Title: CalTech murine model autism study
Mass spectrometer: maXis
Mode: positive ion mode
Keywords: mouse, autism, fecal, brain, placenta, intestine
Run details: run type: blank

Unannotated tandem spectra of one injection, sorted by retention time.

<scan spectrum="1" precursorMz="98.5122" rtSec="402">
<peak_mz>86.006 87.005 90.947 95.009</peak_mz>
<RelativeIntensity>2788 10000 2050 2869</RelativeIntensity>
</scan>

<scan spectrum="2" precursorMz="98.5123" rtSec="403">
<peak_mz>79.017 87.004 87.069 96.010 96.121 97.011</peak_mz>
<RelativeIntensity>1008 3879 821 10000 821 1119</RelativeIntensity>
</scan>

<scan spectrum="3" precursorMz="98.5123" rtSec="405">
<peak_mz>77.992 87.004 95.012 96.010 97.008</peak_mz>
<RelativeIntensity>806 7031 1099 10000 2307</RelativeIntensity>
</scan>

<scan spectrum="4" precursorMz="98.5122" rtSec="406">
<peak_mz>86.490 87.003 96.009 98.512</peak_mz>
<RelativeIntensity>1088 4697 1461 10000</RelativeIntensity>
</scan>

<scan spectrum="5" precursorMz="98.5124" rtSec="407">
<peak_mz>83.998 87.005 95.014 96.010 97.012</peak_mz>
<RelativeIntensity>1683 10000 1732 7822 1238</RelativeIntensity>
</scan>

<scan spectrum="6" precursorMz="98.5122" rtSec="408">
<peak_mz>87.004 88.021 96.009 97.010</peak_mz>
<RelativeIntensity>5776 1298 10000 920</RelativeIntensity>
</scan>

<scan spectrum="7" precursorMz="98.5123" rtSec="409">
<peak_mz>86.007 87.007 96.009 97.011</peak_mz>
<RelativeIntensity>3394 10000 7231 2769</RelativeIntensity>
</scan>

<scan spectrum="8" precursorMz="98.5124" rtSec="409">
<peak_mz>74.938 79.018 87.004 96.008</peak_mz>
<RelativeIntensity>2500 4876 10000 8881</RelativeIntensity>
</scan>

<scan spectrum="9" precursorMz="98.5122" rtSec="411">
<peak_mz>87.005 88.021 95.021 96.009 96.972</peak_mz>
<RelativeIntensity>10000 1687 687 6123 1375</RelativeIntensity>
</scan>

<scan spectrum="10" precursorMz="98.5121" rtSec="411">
<peak_mz>87.005 90.947 95.990 96.008</peak_mz>
<RelativeIntensity>5884 1242 2222 10000</RelativeIntensity>
</scan>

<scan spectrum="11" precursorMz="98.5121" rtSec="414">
<peak_mz>78.000 79.023 80.047 87.004 90.949 95.012 95.994 96.010 97.010</peak_mz>
<RelativeIntensity>2983 3064 2258 2017 1693 3064 2339 10000 3064</RelativeIntensity>
</scan>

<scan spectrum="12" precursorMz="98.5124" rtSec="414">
<peak_mz>74.935 87.005 87.993 97.011</peak_mz>
<RelativeIntensity>4128 10000 4763 5556</RelativeIntensity>
</scan>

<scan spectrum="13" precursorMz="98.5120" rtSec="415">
<peak_mz>87.005 90.946 95.990 96.010</peak_mz>
<RelativeIntensity>10000 2727 3472 7271</RelativeIntensity>
</scan>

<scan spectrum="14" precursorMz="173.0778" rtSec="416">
<peak_mz>90.904 100.075 131.928 131.977 143.996 149.941 151.942 162.039 167.950 173.077</peak_mz>
<RelativeIntensity>486 764 625 625 555 2153 509 671 1643 10000</RelativeIntensity>
</scan>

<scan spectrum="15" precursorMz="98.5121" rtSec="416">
<peak_mz>86.007 87.004 88.023 96.010 96.037</peak_mz>
<RelativeIntensity>3423 10000 2612 7295 3694</RelativeIntensity>
</scan>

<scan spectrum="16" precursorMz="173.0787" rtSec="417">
<peak_mz>83.052 84.958 108.916 122.017 127.115 132.961 149.940 150.016 150.967 156.968 157.021 167.952 173.077</peak_mz>
<RelativeIntensity>395 376 602 451 244 414 1203 414 1241 564 414 677 10000</RelativeIntensity>
</scan>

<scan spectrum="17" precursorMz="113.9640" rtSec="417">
<peak_mz>90.947 94.897 99.006 108.961 111.080 113.964</peak_mz>
<RelativeIntensity>4895 1666 6147 3125 1146 10000</RelativeIntensity>
</scan>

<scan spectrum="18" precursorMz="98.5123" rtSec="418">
<peak_mz>85.255 87.002 96.009 98.513</peak_mz>
<RelativeIntensity>1260 1142 6143 10000</RelativeIntensity>
</scan>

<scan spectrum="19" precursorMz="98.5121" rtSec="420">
<peak_mz>87.004 90.935 95.010 96.010 96.107 97.008</peak_mz>
<RelativeIntensity>7622 1721 2131 10000 1066 2458</RelativeIntensity>
</scan>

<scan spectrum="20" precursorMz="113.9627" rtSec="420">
<peak_mz>83.060 90.948 99.028 100.949 108.949 113.963</peak_mz>
<RelativeIntensity>2188 10000 4270 3958 2812 10000</RelativeIntensity>
</scan>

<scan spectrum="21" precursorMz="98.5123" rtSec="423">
<peak_mz>77.997 87.004 88.006 96.011</peak_mz>
<RelativeIntensity>2131 4646 1803 10000</RelativeIntensity>
</scan>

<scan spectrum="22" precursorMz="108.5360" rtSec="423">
<peak_mz>87.005 88.023 97.031 98.013 101.019 106.035</peak_mz>
<RelativeIntensity>10000 2480 2325 1783 2480 1938</RelativeIntensity>
</scan>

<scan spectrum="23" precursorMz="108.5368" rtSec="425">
<peak_mz>87.006 95.012 96.008</peak_mz>
<RelativeIntensity>5361 2029 10000</RelativeIntensity>
</scan>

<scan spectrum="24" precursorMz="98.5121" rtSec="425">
<peak_mz>96.011 97.009</peak_mz>
<RelativeIntensity>10000 2314</RelativeIntensity>
</scan>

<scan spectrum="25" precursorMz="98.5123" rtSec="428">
<peak_mz>86.007 87.004 88.002 88.026 96.009 97.010</peak_mz>
<RelativeIntensity>1917 933 1503 1658 10000 1710</RelativeIntensity>
</scan>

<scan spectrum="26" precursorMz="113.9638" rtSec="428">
<peak_mz>83.062 90.947 95.048 100.028 108.958 113.963</peak_mz>
<RelativeIntensity>2549 2941 1079 7062 2157 10000</RelativeIntensity>
</scan>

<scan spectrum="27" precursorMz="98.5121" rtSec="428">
<peak_mz>77.998 81.069 86.006 87.004 88.020 90.947 96.011</peak_mz>
<RelativeIntensity>1774 887 1478 10000 1576 1084 1182</RelativeIntensity>
</scan>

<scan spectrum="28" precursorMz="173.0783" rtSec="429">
<peak_mz>88.966 108.046 112.076 116.067 116.104 131.933 132.889 149.942 149.964 150.014 150.943 155.974 167.950 168.980 171.061 173.079</peak_mz>
<RelativeIntensity>243 365 399 504 417 816 660 365 399 295 226 417 1111 330 434 10000</RelativeIntensity>
</scan>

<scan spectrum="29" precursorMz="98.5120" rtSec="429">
<peak_mz>77.998 87.003 95.013 96.010 96.096 97.012</peak_mz>
<RelativeIntensity>1094 5171 679 10000 1132 1094</RelativeIntensity>
</scan>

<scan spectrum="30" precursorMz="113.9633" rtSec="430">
<peak_mz>83.060 86.058 88.073 89.948 90.947 91.003 100.027 108.959 113.964</peak_mz>
<RelativeIntensity>1003 1147 896 717 1577 1111 2544 681 10000</RelativeIntensity>
</scan>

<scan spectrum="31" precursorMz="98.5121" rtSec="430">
<peak_mz>87.003 87.024 87.078 96.009 97.010</peak_mz>
<RelativeIntensity>1587 817 577 10000 1010</RelativeIntensity>
</scan>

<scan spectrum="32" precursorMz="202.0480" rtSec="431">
<peak_mz>87.031 115.977 116.960 129.129 150.960 159.944 177.968 178.979 193.061 200.098 202.050</peak_mz>
<RelativeIntensity>1401 493 1023 1023 606 682 1855 947 757 1250 10000</RelativeIntensity>
</scan>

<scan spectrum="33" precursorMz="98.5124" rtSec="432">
<peak_mz>87.006 88.026 88.948 90.947 96.009 97.008</peak_mz>
<RelativeIntensity>8950 2098 741 1357 10000 4814</RelativeIntensity>
</scan>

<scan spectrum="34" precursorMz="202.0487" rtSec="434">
<peak_mz>87.032 98.977 108.047 120.043 129.099 141.051 142.018 150.943 177.960 181.000 182.992 189.131 195.055 202.051</peak_mz>
<RelativeIntensity>1009 1009 965 1228 482 1272 1053 1316 1272 1272 833 1184 789 10000</RelativeIntensity>
</scan>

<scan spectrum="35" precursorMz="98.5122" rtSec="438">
<peak_mz>87.003 88.023 96.010</peak_mz>
<RelativeIntensity>2747 983 10000</RelativeIntensity>
</scan>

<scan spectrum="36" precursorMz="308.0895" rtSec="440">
<peak_mz>93.036 123.118 127.087 167.032 182.054 249.194 263.227 267.068 268.296 274.093 283.908 285.071 286.072 292.090 293.196 302.870 303.081 304.083</peak_mz>
<RelativeIntensity>812 844 1063 1750 812 906 812 781 906 3438 1000 10000 5498 1375 781 875 6187 1500</RelativeIntensity>
</scan>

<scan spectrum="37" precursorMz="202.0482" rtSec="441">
<peak_mz>74.930 86.992 115.980 117.013 133.961 139.968 147.142 177.017 177.956 178.995 179.982 180.044 180.997 193.918 195.941 195.967 195.983 202.048</peak_mz>
<RelativeIntensity>1121 1509 1724 1078 733 819 1035 1164 1293 1078 991 1121 1768 905 862 733 1078 10000</RelativeIntensity>
</scan>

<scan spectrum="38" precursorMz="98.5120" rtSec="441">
<peak_mz>78.000 87.005 91.027 96.006 97.007</peak_mz>
<RelativeIntensity>2250 10000 2834 9331 3167</RelativeIntensity>
</scan>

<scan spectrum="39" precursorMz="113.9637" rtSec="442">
<peak_mz>86.062 90.948 97.072 100.032 112.037 113.961</peak_mz>
<RelativeIntensity>1454 3489 872 1511 1337 10000</RelativeIntensity>
</scan>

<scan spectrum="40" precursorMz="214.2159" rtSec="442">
<peak_mz>89.062 116.106 149.939 150.926 151.936 159.017 167.071 167.950 169.952 170.189 172.983 173.081 173.979 185.073 186.135 196.126 196.145 214.216</peak_mz>
<RelativeIntensity>1730 789 2030 714 1278 752 865 1730 940 865 1278 752 1241 1090 827 1090 902 10000</RelativeIntensity>
</scan>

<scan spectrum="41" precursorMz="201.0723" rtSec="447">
<peak_mz>81.070 98.976 120.054 134.999 149.984 159.988 168.079 171.977 176.024 176.969 177.955 177.980 178.997 179.976 192.954 195.969 201.074</peak_mz>
<RelativeIntensity>1594 1787 1063 1111 1063 1111 1545 1256 1981 1014 1160 3865 2078 1208 822 966 10000</RelativeIntensity>
</scan>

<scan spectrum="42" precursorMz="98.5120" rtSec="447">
<peak_mz>87.004 88.008 96.010 97.009</peak_mz>
<RelativeIntensity>4438 2146 10000 1854</RelativeIntensity>
</scan>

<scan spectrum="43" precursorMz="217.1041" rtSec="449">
<peak_mz>133.932 135.965 150.966 153.941 177.003 193.044 207.030 207.163 213.014 217.104</peak_mz>
<RelativeIntensity>880 1067 587 1120 587 480 773 373 507 10000</RelativeIntensity>
</scan>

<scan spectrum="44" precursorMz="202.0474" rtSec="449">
<peak_mz>82.946 120.045 159.942 162.996 174.057 178.981 182.039 183.098 189.956 195.968 202.049</peak_mz>
<RelativeIntensity>777 777 583 842 1036 486 939 647 1133 777 10000</RelativeIntensity>
</scan>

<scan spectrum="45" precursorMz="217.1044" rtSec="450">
<peak_mz>116.985 132.964 133.924 134.884 154.008 173.987 188.003 191.990 192.969 194.136 203.102 208.967 217.103</peak_mz>
<RelativeIntensity>435 1087 559 497 714 870 683 683 745 652 839 714 10000</RelativeIntensity>
</scan>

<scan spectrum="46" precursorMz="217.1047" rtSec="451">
<peak_mz>80.944 83.085 133.929 133.956 144.919 151.938 152.000 155.976 175.984 176.023 193.042 195.986 200.133 217.105</peak_mz>
<RelativeIntensity>1445 1115 1085 753 482 663 1385 753 572 903 422 693 663 10000</RelativeIntensity>
</scan>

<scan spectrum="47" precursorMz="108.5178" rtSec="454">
<peak_mz>86.008 87.003 88.007 90.063 96.005 98.018</peak_mz>
<RelativeIntensity>7554 7998 8667 6665 5112 10000</RelativeIntensity>
</scan>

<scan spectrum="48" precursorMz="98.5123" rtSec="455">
<peak_mz>87.005 92.030 95.859 96.008 97.010</peak_mz>
<RelativeIntensity>10000 2844 1466 9741 4568</RelativeIntensity>
</scan>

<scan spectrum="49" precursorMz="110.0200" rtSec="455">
<peak_mz>78.004 86.005 87.004 88.025 96.010 97.013 97.028 98.021 99.010 105.015 106.016 107.017 107.998</peak_mz>
<RelativeIntensity>531 562 3032 1094 10000 547 2390 1063 594 1234 812 562 453</RelativeIntensity>
</scan>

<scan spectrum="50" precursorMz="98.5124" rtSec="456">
<peak_mz>87.005 88.004 88.023 88.951 96.010 97.007</peak_mz>
<RelativeIntensity>1932 1166 675 1043 10000 920</RelativeIntensity>
</scan>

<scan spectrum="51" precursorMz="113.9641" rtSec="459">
<peak_mz>90.899 98.998 100.028 110.960 113.963</peak_mz>
<RelativeIntensity>2844 2751 6055 1652 10000</RelativeIntensity>
</scan>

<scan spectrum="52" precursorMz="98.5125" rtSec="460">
<peak_mz>87.003 88.008 95.014 96.011 97.010</peak_mz>
<RelativeIntensity>7593 1807 4097 10000 5059</RelativeIntensity>
</scan>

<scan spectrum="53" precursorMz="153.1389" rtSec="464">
<peak_mz>107.957 141.047 153.140</peak_mz>
<RelativeIntensity>1038 1698 10000</RelativeIntensity>
</scan>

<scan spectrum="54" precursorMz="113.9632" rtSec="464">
<peak_mz>85.103 90.948 102.958 108.958 113.961</peak_mz>
<RelativeIntensity>2764 1544 975 3821 10000</RelativeIntensity>
</scan>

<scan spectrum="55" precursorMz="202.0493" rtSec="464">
<peak_mz>87.031 88.033 118.942 118.959 120.060 121.064 156.078 157.984 159.947 175.972 176.021 176.990 183.099 183.964 195.974 199.986 200.095 202.049</peak_mz>
<RelativeIntensity>944 944 539 620 1401 620 458 404 512 862 647 836 323 755 970 701 1267 10000</RelativeIntensity>
</scan>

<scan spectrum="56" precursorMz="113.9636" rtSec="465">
<peak_mz>83.055 91.000 113.966</peak_mz>
<RelativeIntensity>2137 2520 10000</RelativeIntensity>
</scan>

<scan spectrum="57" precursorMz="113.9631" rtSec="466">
<peak_mz>83.063 89.951 90.944 99.987 100.943 102.957 113.963</peak_mz>
<RelativeIntensity>1450 1200 1000 1100 1050 650 10000</RelativeIntensity>
</scan>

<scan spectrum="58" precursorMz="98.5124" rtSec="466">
<peak_mz>87.005 96.010 97.009</peak_mz>
<RelativeIntensity>7983 10000 2456</RelativeIntensity>
</scan>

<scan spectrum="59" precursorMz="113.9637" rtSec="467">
<peak_mz>83.061 90.948 96.076 97.063 97.987 100.936 108.958 112.016 113.964</peak_mz>
<RelativeIntensity>932 5000 1610 1949 1694 2627 1694 2881 10000</RelativeIntensity>
</scan>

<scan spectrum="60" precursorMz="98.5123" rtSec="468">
<peak_mz>87.003 88.005 96.010</peak_mz>
<RelativeIntensity>10000 4343 5132</RelativeIntensity>
</scan>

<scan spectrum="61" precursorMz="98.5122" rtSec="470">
<peak_mz>77.995 87.004 96.009</peak_mz>
<RelativeIntensity>2373 5254 10000</RelativeIntensity>
</scan>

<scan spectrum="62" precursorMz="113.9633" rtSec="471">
<peak_mz>83.056 90.947 96.080 113.963</peak_mz>
<RelativeIntensity>1134 9277 2371 10000</RelativeIntensity>
</scan>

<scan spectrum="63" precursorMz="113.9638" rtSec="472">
<peak_mz>85.102 90.947 102.955 108.010 108.955 113.963</peak_mz>
<RelativeIntensity>2263 2737 1473 1685 2632 10000</RelativeIntensity>
</scan>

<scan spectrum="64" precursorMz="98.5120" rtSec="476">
<peak_mz>87.005 88.096 88.951 95.012 95.924 96.010 97.011</peak_mz>
<RelativeIntensity>2072 1124 1124 4023 2190 10000 2130</RelativeIntensity>
</scan>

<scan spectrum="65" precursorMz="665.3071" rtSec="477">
<peak_mz>95.086 97.063 155.006 173.084 176.997 192.982 211.035 229.048 252.751 267.268 337.277 339.289 340.291 461.211 511.304 553.140 573.191 647.299</peak_mz>
<RelativeIntensity>489 443 688 688 581 459 520 1392 504 428 1270 10000 2432 443 443 459 459 1697</RelativeIntensity>
</scan>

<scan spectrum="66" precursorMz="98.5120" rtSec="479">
<peak_mz>77.999 86.008 87.003 96.011</peak_mz>
<RelativeIntensity>2313 1088 5171 10000</RelativeIntensity>
</scan>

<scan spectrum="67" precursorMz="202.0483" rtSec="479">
<peak_mz>87.030 112.986 119.092 120.053 125.966 131.974 132.102 143.997 153.957 155.975 159.944 159.967 178.973 180.995 182.043 195.967 202.050</peak_mz>
<RelativeIntensity>2081 905 1403 2896 950 543 1538 2354 1131 1131 814 1675 1177 1312 1267 769 10000</RelativeIntensity>
</scan>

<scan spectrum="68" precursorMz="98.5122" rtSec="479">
<peak_mz>77.999 87.003 88.005 89.952 96.008 97.010</peak_mz>
<RelativeIntensity>4058 8262 4204 3623 10000 8115</RelativeIntensity>
</scan>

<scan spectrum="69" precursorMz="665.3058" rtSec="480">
<peak_mz>111.089 113.098 146.970 155.011 229.048 234.980 247.061 296.911 314.281 330.793 337.277 338.271 339.286 340.292 380.799 647.270 663.287 665.303</peak_mz>
<RelativeIntensity>1030 1000 883 1912 2000 912 1177 1118 1206 883 2588 1294 10000 3323 853 1235 1030 1617</RelativeIntensity>
</scan>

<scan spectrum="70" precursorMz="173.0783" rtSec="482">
<peak_mz>86.937 115.041 127.072 132.002 132.091 148.978 149.922 149.940 151.938 155.966 162.011 167.949 167.969 173.078</peak_mz>
<RelativeIntensity>430 656 656 574 697 553 615 1107 471 574 389 553 492 10000</RelativeIntensity>
</scan>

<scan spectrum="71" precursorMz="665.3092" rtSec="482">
<peak_mz>155.009 163.018 177.997 224.086 234.984 247.058 268.089 309.021 337.273 338.271 339.290 340.296 389.729 475.282 645.286 647.288 651.539 665.316</peak_mz>
<RelativeIntensity>2314 593 704 685 1055 815 574 685 2037 908 10000 759 667 593 797 1260 704 797</RelativeIntensity>
</scan>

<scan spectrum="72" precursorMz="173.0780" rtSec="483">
<peak_mz>90.901 118.013 130.933 143.041 149.056 150.970 154.967 173.082</peak_mz>
<RelativeIntensity>413 413 885 1298 443 885 590 10000</RelativeIntensity>
</scan>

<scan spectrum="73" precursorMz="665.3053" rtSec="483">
<peak_mz>155.012 214.967 229.043 234.978 247.062 249.919 258.967 278.227 309.010 337.274 339.289 340.292 363.901 571.215 632.191 647.290 663.266 665.305</peak_mz>
<RelativeIntensity>1525 807 1211 1479 1076 762 829 785 785 1838 10000 1144 829 829 785 1031 964 1592</RelativeIntensity>
</scan>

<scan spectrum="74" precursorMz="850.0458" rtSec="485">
<peak_mz>157.131 164.965 195.099 296.211 334.055 535.089 563.957 675.984 676.998 716.942 807.883 808.000 809.003 809.447 809.991 826.371 841.573 850.050</peak_mz>
<RelativeIntensity>675 844 739 696 591 739 1245 886 1541 759 781 10000 2573 865 675 992 675 3987</RelativeIntensity>
</scan>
